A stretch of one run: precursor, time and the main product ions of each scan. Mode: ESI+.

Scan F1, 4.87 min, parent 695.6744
MZ,Abund
120.0498,31.9
167.0947,8.5
183.1253,11.5
195.0915,17.7
209.0708,9.3
212.1207,9.6
217.0598,12.0
217.1105,8.6
226.0999,17.4
269.0891,8.4
295.1605,11.7
314.1202,12.1
314.1586,9.1
317.1924,10.2
323.1607,25.8
331.1511,47.4
341.1658,10.4
363.1741,10.5
395.2194,22.1
397.1559,12.7
428.2043,100.0
429.2105,30.0
526.2698,12.8
541.7657,13.7
632.8177,9.0
681.8409,12.3
690.3446,16.0
690.8583,10.7

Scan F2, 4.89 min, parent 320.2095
MZ,Abund
84.0441,3.5
86.0575,3.2
103.0209,9.5
110.0392,10.2
120.0497,100.0
121.0539,10.3
129.0738,3.3
131.0183,3.3
166.0615,16.7
209.1454,4.8
231.1024,3.1

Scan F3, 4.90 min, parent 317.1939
MZ,Abund
70.0248,8.7
84.0433,9.8
86.0590,4.0
95.0487,4.0
98.9432,6.0
103.0196,5.5
110.0371,6.5
112.0553,5.4
120.0498,100.0
121.0532,10.7
129.0725,12.7
131.0211,3.4
166.0607,12.2
170.0348,3.2
176.0912,3.3
187.0889,6.8
213.0672,3.6
272.1131,3.7
315.1763,4.8
317.1949,9.4

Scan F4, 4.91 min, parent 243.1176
MZ,Abund
71.9134,5.6
86.0591,5.5
98.0259,4.2
98.9408,100.0
105.0363,3.7
108.0341,4.2
110.0394,5.1
116.9549,43.8
117.0256,3.8
120.0494,7.8
120.9494,4.2
124.0554,5.8
134.9657,11.0
150.0898,4.8
152.9800,4.0
154.0470,5.9
163.0485,3.3
172.0853,5.6
184.0716,3.2
198.0916,5.5
199.1022,13.2
241.1557,9.2

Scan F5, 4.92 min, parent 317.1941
MZ,Abund
70.0261,14.6
84.0441,6.4
93.0350,7.8
98.9401,7.7
103.0209,9.3
110.0386,21.8
112.0547,7.9
120.0493,100.0
130.0360,5.9
136.0471,8.5
166.0618,15.3
167.0645,5.4
173.0353,6.2
179.0970,5.2
183.1024,5.8
188.0441,6.4
195.0889,5.5
200.1318,5.4
213.0614,7.3
315.1745,9.2
317.1944,25.1

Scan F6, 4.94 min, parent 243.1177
MZ,Abund
70.0243,6.4
74.9710,3.7
98.9410,100.0
99.9462,6.7
103.0201,5.1
116.9537,33.9
120.0488,16.3
124.0579,3.8
134.9674,22.6
135.0627,3.8
149.0777,4.3
150.0867,7.2
152.9814,5.4
154.0461,14.4
176.9839,3.8
198.0927,11.9
199.0992,20.5
241.1503,7.8

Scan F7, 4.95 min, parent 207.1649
MZ,Abund
107.0277,3.4
121.0455,69.1
122.0531,54.4
123.0598,12.8
125.0769,8.3
135.0624,4.7
149.0802,22.7
150.0876,12.3
163.0974,5.4
164.1051,33.2
165.1128,100.0
166.1173,7.0
192.1385,13.4
207.1645,55.5

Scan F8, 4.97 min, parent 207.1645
MZ,Abund
80.0114,3.6
82.0161,4.9
95.0273,6.5
95.0508,3.8
96.0371,3.3
107.0293,3.4
108.0350,5.2
108.0464,4.5
109.0448,5.0
110.0391,4.7
118.0320,3.7
121.0445,72.8
122.0527,70.8
123.0611,15.8
125.0772,24.7
130.9734,6.4
135.0623,8.5
146.0328,3.8
149.0807,37.2
150.0881,14.9
163.0994,6.4
164.1051,38.3
165.1137,100.0
166.1176,6.1
167.0912,5.8
189.0855,5.1
192.1396,18.2
207.1640,68.2

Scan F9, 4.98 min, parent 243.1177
MZ,Abund
70.0256,4.5
93.0346,4.1
98.0273,4.5
98.9413,100.0
99.9437,3.5
116.9546,27.1
120.0485,14.3
124.0579,7.9
134.9668,23.3
150.0864,5.3
153.0382,6.2
154.0429,10.4
168.0567,4.2
182.0701,4.5
199.0988,8.3

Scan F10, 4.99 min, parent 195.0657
MZ,Abund
83.0233,7.3
109.0073,4.5
110.0388,26.1
123.0122,18.4
138.0376,100.0
139.0410,3.0
151.0962,3.8
195.0655,23.7

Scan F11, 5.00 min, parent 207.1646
MZ,Abund
82.0309,3.4
95.0273,3.9
98.0267,6.0
107.0284,5.1
109.0427,5.0
110.0405,5.5
121.0449,83.7
122.0528,63.4
123.0614,22.5
125.0771,17.1
135.0621,6.2
137.0780,5.2
138.0904,3.4
146.0328,3.2
148.0843,4.1
149.0807,34.6
150.0858,13.1
151.0943,4.7
164.1053,35.1
165.1136,100.0
166.1156,9.5
167.0958,3.7
177.1167,4.3
192.1390,15.9
207.1648,61.3

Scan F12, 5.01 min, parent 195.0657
MZ,Abund
83.0234,10.3
109.0071,5.6
110.0385,26.0
123.0115,14.3
138.0374,100.0
139.0402,5.2
195.0650,27.3

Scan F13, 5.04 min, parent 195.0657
MZ,Abund
83.0233,8.3
109.0070,5.8
110.0389,26.2
123.0122,14.3
138.0376,100.0
139.0409,4.0
195.0654,21.5

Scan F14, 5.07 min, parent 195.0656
MZ,Abund
83.0233,7.3
109.0074,5.3
110.0387,29.5
123.0124,17.5
138.0376,100.0
139.0399,4.0
195.0651,26.9

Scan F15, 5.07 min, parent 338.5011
MZ,Abund
70.0251,30.2
84.0431,27.4
102.0211,8.8
104.9618,13.1
110.0386,100.0
111.0415,12.9
120.0499,30.4
122.0662,9.5
129.0721,33.2
130.0548,15.4
147.0853,32.3
181.1075,7.8
184.0821,15.0
186.1014,7.7
203.0990,8.8
209.1098,7.6
211.0956,11.2
217.1148,20.4
225.1225,10.2
226.1071,10.6
240.1124,13.8
244.1483,53.4
245.1518,8.5
248.1367,7.4
249.1172,10.2
256.9484,12.6
266.1430,10.9
292.9716,16.6

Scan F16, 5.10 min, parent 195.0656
MZ,Abund
83.0235,8.7
109.0070,5.1
110.0387,26.6
123.0116,18.9
138.0374,100.0
139.0414,4.1
195.0655,29.7

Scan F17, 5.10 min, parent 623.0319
MZ,Abund
125.9614,4.6
269.9217,4.4
287.9338,4.8
289.9301,7.0
290.9130,5.0
291.9252,4.8
309.9394,3.7
311.9372,3.5
329.9460,3.9
331.9431,14.2
333.9379,4.0
351.9499,10.5
352.9345,3.5
353.9452,4.9
373.9553,4.6
391.9655,3.6
393.9630,23.4
413.9700,13.9
414.9579,3.5
415.9645,11.9
455.9832,19.0
457.9757,6.6
475.9884,22.3
477.9842,37.6
540.0035,100.0
541.0055,10.0
558.0135,31.1
623.0317,83.6

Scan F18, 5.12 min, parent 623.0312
MZ,Abund
125.9613,3.3
204.9517,3.9
269.9207,5.2
287.9331,5.4
289.9291,9.2
290.9131,4.3
291.9249,4.5
311.9348,4.4
329.9466,5.0
331.9425,13.4
333.9370,3.4
351.9489,9.7
352.9346,3.6
353.9469,4.4
373.9553,4.6
393.9622,22.3
395.9583,4.3
413.9701,15.1
415.9649,13.2
455.9819,19.1
457.9758,5.9
475.9891,21.9
477.9841,38.7
478.9833,3.7
540.0034,100.0
541.0059,10.9
558.0138,31.2
623.0312,77.8

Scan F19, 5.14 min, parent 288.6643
MZ,Abund
70.0258,14.7
86.0597,11.4
95.0252,4.6
110.0391,100.0
111.0432,8.3
116.0387,38.0
117.0382,3.4
138.0390,7.5
166.0335,3.2
174.9910,3.4
178.1100,51.6
179.1154,5.6
181.0855,3.3
206.1077,6.1
214.1113,3.2
223.1357,61.7
224.1396,6.6
233.1192,5.6
251.1330,31.0
252.1385,5.1

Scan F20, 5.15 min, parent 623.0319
MZ,Abund
125.9623,4.3
269.9218,5.6
287.9339,5.1
289.9294,6.8
290.9133,6.0
291.9260,4.4
309.9382,4.2
329.9475,5.3
331.9424,16.0
333.9395,5.0
349.9542,4.7
351.9496,11.6
352.9365,4.4
353.9453,5.5
373.9551,4.3
393.9623,29.7
395.9577,5.1
413.9698,16.1
415.9661,15.4
455.9814,23.4
457.9774,6.0
475.9875,27.6
477.9846,42.5
478.9820,4.2
540.0032,100.0
541.0067,10.7
558.0140,36.0
623.0318,73.2

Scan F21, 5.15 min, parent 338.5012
MZ,Abund
70.0265,31.2
84.0442,21.7
93.0080,13.4
95.0519,7.1
104.9596,17.3
110.0386,100.0
111.0401,7.8
115.0565,8.1
120.0505,13.5
129.0713,11.8
130.0571,22.2
136.0474,7.1
147.0858,35.7
161.0757,9.0
184.0856,9.0
186.9712,10.2
217.1095,9.9
225.1219,11.3
226.1084,9.7
226.1369,12.2
239.0979,8.6
244.1489,31.7
256.9493,8.0
266.1463,7.2
274.9581,7.0
296.1430,7.5
299.1482,8.3
313.1749,7.8

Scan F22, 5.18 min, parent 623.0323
MZ,Abund
125.9612,4.0
269.9218,5.0
274.9171,4.7
287.9326,6.1
289.9294,9.4
290.9151,4.3
291.9240,4.6
311.9376,4.6
329.9464,4.4
331.9426,15.3
333.9378,3.8
351.9501,10.8
353.9448,6.4
373.9563,6.3
393.9625,30.8
395.9590,4.9
411.9744,4.7
413.9691,17.2
415.9652,14.7
455.9818,21.6
457.9789,6.6
475.9892,28.1
477.9852,41.0
478.9855,3.7
540.0044,100.0
541.0064,8.8
558.0151,34.5
623.0323,79.2

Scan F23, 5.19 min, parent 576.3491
MZ,Abund
70.0253,10.9
86.0607,6.4
110.0393,55.9
116.0382,11.4
120.0502,7.8
136.0480,11.7
138.0389,5.7
155.0618,6.2
178.1097,37.7
183.1251,92.2
184.1296,14.0
206.1071,5.8
211.1235,87.5
212.1286,12.9
223.1354,100.0
224.1378,16.0
229.1362,19.0
230.1388,5.2
234.1024,4.8
235.1013,4.7
251.1333,80.0
252.1343,17.7
326.1964,30.2
327.1950,4.5
363.1741,4.7
433.2834,7.7
461.2831,8.5
576.3466,9.6

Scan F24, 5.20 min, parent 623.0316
MZ,Abund
125.9611,5.5
269.9207,5.4
287.9335,4.5
289.9288,9.2
290.9133,5.9
291.9250,5.2
309.9401,4.1
311.9332,4.0
329.9466,5.4
331.9409,14.2
333.9387,5.0
351.9501,10.3
353.9461,6.4
373.9547,5.2
391.9673,4.9
393.9620,24.8
395.9580,4.3
413.9705,17.2
415.9657,13.8
455.9815,21.4
457.9791,6.5
475.9903,25.0
477.9835,38.7
478.9820,4.7
540.0038,100.0
541.0061,9.4
558.0160,35.1
623.0320,72.7

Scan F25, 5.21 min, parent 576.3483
MZ,Abund
70.0257,4.1
86.0601,4.2
110.0386,39.3
116.0385,11.0
129.0701,3.5
138.0381,5.2
155.0665,4.8
166.0377,3.5
178.1095,23.2
183.1259,63.3
184.1280,9.6
206.1088,11.3
211.1242,56.8
212.1278,9.7
217.0980,4.6
223.1364,100.0
224.1382,14.2
229.1349,9.0
230.1401,5.1
251.1331,61.4
252.1351,5.7
266.1068,4.2
314.1558,3.9
326.1936,19.1
437.1979,3.5
440.2833,4.0
461.2808,6.8
576.3475,7.1

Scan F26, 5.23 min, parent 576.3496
MZ,Abund
70.0255,10.5
86.0611,9.8
110.0383,57.1
116.0393,15.1
120.0475,3.7
129.0729,3.9
136.0462,4.5
138.0366,16.1
178.1095,29.7
183.1259,77.4
184.1297,15.4
206.1030,4.9
211.1241,64.4
212.1272,8.1
217.1032,5.5
223.1359,100.0
224.1394,15.5
229.1358,16.9
250.1027,4.4
251.1335,70.6
252.1364,10.7
314.1571,9.1
326.1955,31.1
327.1999,6.6
330.1820,3.4
439.2816,4.8
461.2779,8.2
576.3525,10.6

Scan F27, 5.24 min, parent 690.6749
MZ,Abund
110.0368,10.1
120.0490,19.0
195.0911,18.1
212.1152,17.2
226.1003,16.2
229.1360,17.3
234.0886,12.6
269.0911,18.9
278.1367,8.5
296.1467,13.7
314.1242,10.0
323.1585,26.9
331.1490,34.6
332.1507,11.2
377.2129,9.4
380.1627,11.1
395.2218,16.3
397.1619,10.5
428.2051,100.0
429.2086,30.5
485.2352,8.3
533.7659,10.5
573.3127,11.9
623.8041,9.9
673.3454,13.2
682.3501,19.9
682.8555,11.7
687.4010,10.3

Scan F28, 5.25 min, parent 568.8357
MZ,Abund
86.0622,7.1
120.0495,6.7
129.0722,13.2
171.0546,9.4
183.1275,5.6
195.0669,8.8
211.1247,5.0
213.0672,16.9
226.0996,30.8
227.1008,5.3
229.1339,4.8
230.0944,100.0
231.0787,20.0
240.0764,5.0
339.1920,16.1
340.1959,6.5
440.2421,5.2
466.2211,4.8
468.2412,21.6
566.3342,5.2
567.3204,5.8

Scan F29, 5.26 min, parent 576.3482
MZ,Abund
70.0264,8.4
86.0240,3.1
86.0597,3.5
110.0393,42.8
116.0390,12.4
138.0381,6.3
178.1093,14.7
179.1105,3.1
183.1259,52.8
184.1297,5.2
206.1088,4.0
211.1234,59.9
212.1271,10.8
213.1006,3.5
223.1356,100.0
224.1396,13.6
229.1343,7.5
235.1031,3.4
251.1335,67.4
252.1342,10.1
266.1017,3.1
301.1248,5.6
326.1970,18.7
327.2005,5.2
461.2842,9.9
576.3431,4.0

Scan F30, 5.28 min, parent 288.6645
MZ,Abund
70.0266,12.3
83.0221,3.3
86.0619,3.4
95.0254,3.6
110.0383,100.0
111.0429,6.4
116.0394,22.7
117.0400,3.6
138.0386,3.8
166.0370,3.4
174.9948,3.1
178.1095,42.5
206.1075,3.2
223.1355,45.5
224.1412,4.5
251.1326,16.6
286.3000,4.1

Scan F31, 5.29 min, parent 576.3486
MZ,Abund
70.0245,6.6
86.0600,5.4
110.0389,39.7
116.0383,12.4
117.0425,6.6
138.0369,7.0
178.1100,23.4
183.1258,70.3
184.1290,10.7
206.1061,10.7
211.1233,83.0
212.1272,8.1
217.1017,4.2
223.1358,100.0
224.1374,16.7
229.1352,17.8
234.1072,4.3
235.1014,7.3
250.1039,4.7
251.1329,77.5
252.1354,13.3
301.1284,11.6
324.2113,5.5
326.1959,33.3
327.1991,7.1
439.2838,5.6
461.2758,5.5
576.3426,12.4

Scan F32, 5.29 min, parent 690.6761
MZ,Abund
120.0512,23.5
195.0891,16.0
212.1181,8.1
216.0780,9.3
217.0653,9.0
226.1011,18.6
229.1341,15.5
269.0906,18.1
295.1562,9.4
323.1569,35.2
331.1500,39.2
332.1509,9.3
341.1699,11.5
380.1614,13.3
395.2211,12.5
397.1545,10.5
410.1900,8.0
411.1797,9.3
428.2056,100.0
429.2094,19.6
471.2391,8.1
485.2326,18.3
526.2654,10.5
673.3439,21.7
682.3573,8.7
682.8473,11.9
683.3492,12.3
687.4069,12.2

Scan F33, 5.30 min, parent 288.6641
MZ,Abund
70.0258,11.9
86.0586,8.6
110.0386,100.0
111.0425,4.7
116.0388,29.2
138.0360,6.8
155.0663,3.5
178.1098,35.9
179.1113,3.8
206.1078,7.2
223.1355,54.6
224.1411,5.5
233.1216,3.1
251.1316,26.0
252.1327,4.0

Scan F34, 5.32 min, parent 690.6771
MZ,Abund
120.0505,27.3
195.0917,15.7
212.1208,13.2
217.0602,12.1
226.0986,39.0
229.1335,21.5
235.1007,9.9
269.0931,18.0
278.1392,11.2
295.1672,11.0
296.1459,12.4
323.1575,21.2
331.1498,47.4
363.1629,16.4
367.2254,10.7
380.6613,11.4
397.1571,14.5
428.2079,100.0
429.2099,37.6
485.2335,16.9
526.2746,13.2
624.3035,10.2
673.3381,19.1
674.3481,13.5
682.3499,25.3
682.8521,11.5
683.3455,9.9
687.4084,15.4

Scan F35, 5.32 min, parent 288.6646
MZ,Abund
70.0253,25.1
71.0285,4.0
86.0598,10.3
93.0104,3.4
95.0245,3.2
110.0382,100.0
111.0430,5.3
116.0381,32.1
138.0368,5.6
178.1103,51.6
179.1136,7.5
181.0816,3.3
206.1073,13.0
223.1353,62.0
224.1405,5.6
234.1061,6.1
251.1339,26.2
252.1334,3.5

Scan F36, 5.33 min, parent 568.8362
MZ,Abund
70.0258,15.5
86.0603,7.2
115.0531,11.4
129.0730,11.3
133.0320,13.8
195.0652,14.7
213.0681,12.4
215.1206,6.8
226.0994,15.4
230.0938,100.0
231.0790,30.5
290.1543,5.8
325.1804,7.3
329.1769,6.8
339.1943,14.6
423.2664,5.6
440.2399,5.5
441.2072,7.0
468.2379,20.1
469.2437,11.8
567.3199,6.8

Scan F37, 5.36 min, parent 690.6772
MZ,Abund
70.0264,10.6
120.0495,23.2
212.1184,28.6
216.0777,12.2
217.0607,13.8
226.0979,12.6
229.1361,22.6
244.1124,14.2
245.1097,12.8
269.0895,11.4
278.1362,24.1
296.1418,11.0
323.1592,38.4
331.1531,42.3
395.2205,18.7
397.1578,21.3
428.2093,100.0
429.2087,33.0
485.2353,16.5
486.2327,11.0
526.2707,21.5
533.7647,12.5
623.8132,13.9
673.3417,23.6
673.8478,11.0
682.3503,14.3
682.8569,11.3
683.3605,12.9

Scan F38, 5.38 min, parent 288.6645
MZ,Abund
70.0248,8.0
83.0242,3.9
84.0434,3.9
86.0607,9.2
95.0252,4.9
110.0387,100.0
111.0428,6.4
116.0390,29.1
138.0361,5.0
178.1109,30.6
179.1123,7.0
183.1277,3.5
206.1064,8.0
223.1361,52.6
224.1363,8.3
233.1228,3.4
251.1331,26.2
252.1373,4.7

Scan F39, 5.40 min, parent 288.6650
MZ,Abund
70.0258,6.5
86.0606,10.5
95.0262,5.1
110.0388,100.0
111.0415,4.5
116.0389,23.7
117.0429,4.4
138.0383,5.2
155.0648,3.2
178.1095,38.7
179.1132,4.3
183.1259,3.0
206.1080,5.0
223.1355,54.3
224.1369,8.3
251.1333,23.9
252.1357,6.1

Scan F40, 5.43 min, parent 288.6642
MZ,Abund
70.0260,15.6
86.0606,9.3
93.0089,5.2
95.0263,5.7
110.0390,100.0
111.0397,6.1
116.0392,22.7
138.0376,4.7
178.1108,38.5
179.1133,4.4
206.1070,7.5
223.1360,59.7
224.1403,12.0
251.1320,27.1
252.1355,3.1

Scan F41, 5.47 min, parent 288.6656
MZ,Abund
70.0256,18.3
86.0595,5.9
110.0391,100.0
111.0420,7.1
116.0386,33.7
117.0437,3.1
174.9904,3.8
178.1100,42.8
179.1135,5.7
206.1079,5.5
206.1561,3.8
207.1633,5.2
214.1097,3.3
223.1352,52.3
224.1383,7.3
251.1323,27.1
252.1369,4.4

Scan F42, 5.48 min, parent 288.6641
MZ,Abund
70.0265,11.8
83.0242,3.4
84.0432,5.4
86.0600,6.6
93.0081,5.2
110.0389,100.0
111.0434,5.3
116.0396,37.8
117.0447,4.0
138.0371,4.1
155.0650,4.1
178.1106,35.6
179.1138,6.0
206.1090,8.7
223.1352,45.8
224.1380,8.3
234.1058,3.3
251.1340,19.2
252.1351,6.1
286.2962,4.4

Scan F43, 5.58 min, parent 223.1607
MZ,Abund
109.0429,5.4
125.0403,3.5
137.0423,100.0
138.0479,9.0
139.0580,3.3
165.0814,3.5
180.1027,14.4
181.1097,15.9
223.1605,36.3

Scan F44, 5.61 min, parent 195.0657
MZ,Abund
83.0233,9.6
109.0062,5.2
110.0389,33.7
123.0122,19.1
138.0379,100.0
139.0412,3.6
195.0649,24.8

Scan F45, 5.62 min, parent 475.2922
MZ,Abund
104.9595,9.2
172.9576,5.1
186.9728,4.0
195.0663,4.2
229.1377,3.5
251.0295,100.0
252.0325,15.4
269.0420,3.5
307.0955,69.9
308.0990,19.3
317.1923,3.9
363.1610,65.4
364.1637,13.5
419.2216,4.5

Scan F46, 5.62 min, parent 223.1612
MZ,Abund
109.0412,10.2
137.0421,100.0
138.0490,17.4
165.0817,5.3
180.0992,11.1
181.1075,22.3
223.1607,45.5

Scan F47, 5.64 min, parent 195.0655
MZ,Abund
69.0059,3.4
83.0232,8.6
109.0082,3.9
110.0391,26.7
123.0123,15.3
138.0378,100.0
139.0400,4.7
154.0474,3.4
195.0655,21.9

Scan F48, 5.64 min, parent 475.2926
MZ,Abund
104.9602,4.9
251.0288,100.0
252.0327,19.0
307.0960,88.6
308.0978,21.4
363.1618,57.4
364.1619,11.5
420.2349,3.1

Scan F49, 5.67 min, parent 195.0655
MZ,Abund
83.0235,10.4
98.0263,3.8
109.0068,5.0
110.0387,37.8
111.0404,3.1
123.0122,19.1
138.0376,100.0
139.0397,6.0
154.0479,3.6
195.0655,23.5

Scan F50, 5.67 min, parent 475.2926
MZ,Abund
251.0293,100.0
252.0339,12.3
307.0957,78.2
308.0993,17.8
363.1617,55.4
364.1658,13.3
419.2270,4.3

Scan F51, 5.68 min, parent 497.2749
MZ,Abund
120.0532,4.9
129.0737,4.9
136.0491,3.8
184.8652,4.0
186.9720,5.7
235.0300,4.1
385.1434,5.1
441.2110,38.9
442.2115,16.8
497.2753,100.0

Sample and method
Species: Paenibacillus
Instrument: impact HD
Material: bacterial culture extract
Medium: BHI
Time: 48 h
Treatment: coffee extract
Dataset: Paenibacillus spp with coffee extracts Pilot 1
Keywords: Paenibacillus, Coffee
MassIVE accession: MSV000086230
